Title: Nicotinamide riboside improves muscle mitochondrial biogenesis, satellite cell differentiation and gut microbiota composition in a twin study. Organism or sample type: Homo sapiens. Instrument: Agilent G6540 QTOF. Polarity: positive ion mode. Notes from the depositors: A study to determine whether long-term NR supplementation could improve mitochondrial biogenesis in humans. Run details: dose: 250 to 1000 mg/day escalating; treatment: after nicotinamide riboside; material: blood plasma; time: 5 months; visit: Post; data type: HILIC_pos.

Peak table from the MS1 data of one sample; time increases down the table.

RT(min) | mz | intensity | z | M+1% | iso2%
3.33 | 628.690 | 1.8e3 | - | - | -
3.33 | 401.267 | 9.6e2 | 1 | 34 | -
3.33 | 1089.475 | 8.0e2 | - | - | -
3.33 | 714.651 | 7.5e2 | - | - | -
3.33 | 1259.393 | 6.7e2 | 1 | 97 | -
3.33 | 577.369 | 5.7e2 | - | - | -
3.33 | 797.617 | 4.0e2 | - | - | -
3.34 | 156.042 | 1.6e3 | - | - | -
3.34 | 547.359 | 1.4e3 | 1 | 39 | -
3.34 | 1382.339 | 1.1e3 | - | - | -
3.34 | 1006.517 | 8.3e2 | 1 | 42 | 54
3.34 | 1426.319 | 6.6e2 | 1 | 90 | -
3.34 | 126.922 | 5.1e2 | - | - | -
3.34 | 1004.514 | 5.1e2 | - | - | -
3.34 | 1048.993 | 4.9e2 | - | - | -
3.34 | 210.883 | 4.5e2 | - | - | -
3.34 | 881.567 | 4.4e2 | - | - | -
3.34 | 505.332 | 3.9e2 | - | - | -
3.34 | 920.556 | 3.9e2 | - | - | -
3.35 | 591.385 | 1.1e3 | - | - | -
3.35 | 489.317 | 1.0e3 | - | - | -
3.35 | 445.291 | 9.9e2 | - | - | -
3.35 | 376.806 | 9.9e2 | - | - | -
3.35 | 1466.303 | 9.3e2 | - | - | -
3.35 | 1343.358 | 7.2e2 | - | - | -
3.35 | 1510.283 | 7.2e2 | - | - | -
3.35 | 1385.337 | 6.6e2 | - | - | -
3.35 | 1593.239 | 5.6e2 | - | - | -
3.35 | 294.843 | 5.4e2 | - | - | -
3.35 | 462.767 | 5.2e2 | - | - | -
3.35 | 1219.419 | 4.5e2 | 1 | 107 | -
3.35 | 534.347 | 4.4e2 | - | - | -
3.35 | 605.399 | 4.4e2 | - | - | -
3.35 | 838.586 | 4.3e2 | - | - | -
3.35 | 1388.337 | 4.1e2 | - | - | -
3.36 | 798.609 | 1.1e3 | - | - | -
3.36 | 882.566 | 9.9e2 | - | - | -
3.36 | 196.074 | 9.4e2 | - | - | -
3.36 | 1299.376 | 9.2e2 | - | - | -
3.36 | 603.522 | 4.9e2 | - | - | -
3.36 | 1172.436 | 4.6e2 | - | - | -
3.36 | 679.436 | 3.7e2 | - | - | -
3.37 | 371.255 | 1.9e3 | 1 | 25 | -
3.37 | 385.270 | 1.2e3 | - | - | -
3.37 | 357.239 | 7.3e2 | - | - | -
3.37 | 466.295 | 5.2e2 | - | - | -
3.38 | 870.547 | 1.4e3 | - | - | -
3.38 | 575.489 | 9.7e2 | - | - | -
3.38 | 625.311 | 4.9e2 | - | - | -
3.39 | 199.131 | 6.1e2 | - | - | -
3.39 | 162.127 | 5.0e2 | - | - | -
3.40 | 158.153 | 6.4e2 | - | - | -
3.41 | 861.569 | 1.9e3 | - | - | -
3.41 | 158.118 | 1.8e3 | - | - | -
3.41 | 840.641 | 1.6e3 | - | - | -
3.41 | 819.709 | 1.6e3 | - | - | -
3.41 | 288.289 | 1.5e3 | - | - | -
3.41 | 859.572 | 1.5e3 | - | - | -
3.41 | 838.643 | 1.5e3 | - | - | -
3.41 | 817.714 | 1.4e3 | - | - | -
3.41 | 857.574 | 1.3e3 | - | - | -
3.41 | 836.646 | 1.2e3 | - | - | -
3.41 | 882.496 | 1.2e3 | - | - | -
3.41 | 834.648 | 1.1e3 | - | - | -
3.41 | 784.280 | 9.6e2 | - | - | -
3.41 | 815.714 | 9.5e2 | - | - | -
3.41 | 786.276 | 9.4e2 | - | - | -
3.41 | 863.567 | 9.2e2 | - | - | -
3.41 | 899.436 | 9.0e2 | - | - | -
3.41 | 1012.071 | 8.9e2 | - | - | -
3.41 | 920.363 | 8.3e2 | - | - | -
3.41 | 842.639 | 8.0e2 | - | - | -
3.41 | 926.354 | 7.1e2 | - | - | -
3.41 | 922.360 | 6.6e2 | - | - | -
3.41 | 855.576 | 6.0e2 | - | - | -
3.41 | 858.216 | 4.9e2 | - | - | -
3.41 | 886.492 | 4.6e2 | - | - | -
3.41 | 865.562 | 4.4e2 | - | - | -
3.41 | 375.096 | 4.4e2 | - | - | -
3.41 | 234.220 | 4.3e2 | - | - | -
3.41 | 262.253 | 4.2e2 | - | - | -
3.41 | 333.298 | 4.1e2 | - | - | -
3.42 | 1004.079 | 2.0e3 | - | - | -
3.42 | 334.693 | 1.8e3 | - | - | -
3.42 | 1010.072 | 1.6e3 | - | - | -
3.42 | 558.488 | 1.4e3 | - | - | -
3.42 | 708.348 | 1.2e3 | - | - | -
3.42 | 710.348 | 1.0e3 | - | - | -
3.42 | 634.417 | 1.0e3 | - | - | -
3.42 | 636.416 | 9.3e2 | - | - | -
3.42 | 985.148 | 8.4e2 | - | - | -
3.42 | 55.989 | 8.3e2 | - | - | -
3.42 | 638.412 | 6.8e2 | - | - | -
3.42 | 959.964 | 6.6e2 | - | - | -
3.42 | 1002.079 | 6.3e2 | - | - | -
3.42 | 962.223 | 6.1e2 | - | - | -
3.42 | 968.214 | 6.0e2 | - | - | -
3.42 | 782.283 | 5.9e2 | - | - | -
3.42 | 490.546 | 5.5e2 | - | - | -
3.42 | 1014.066 | 5.3e2 | - | - | -
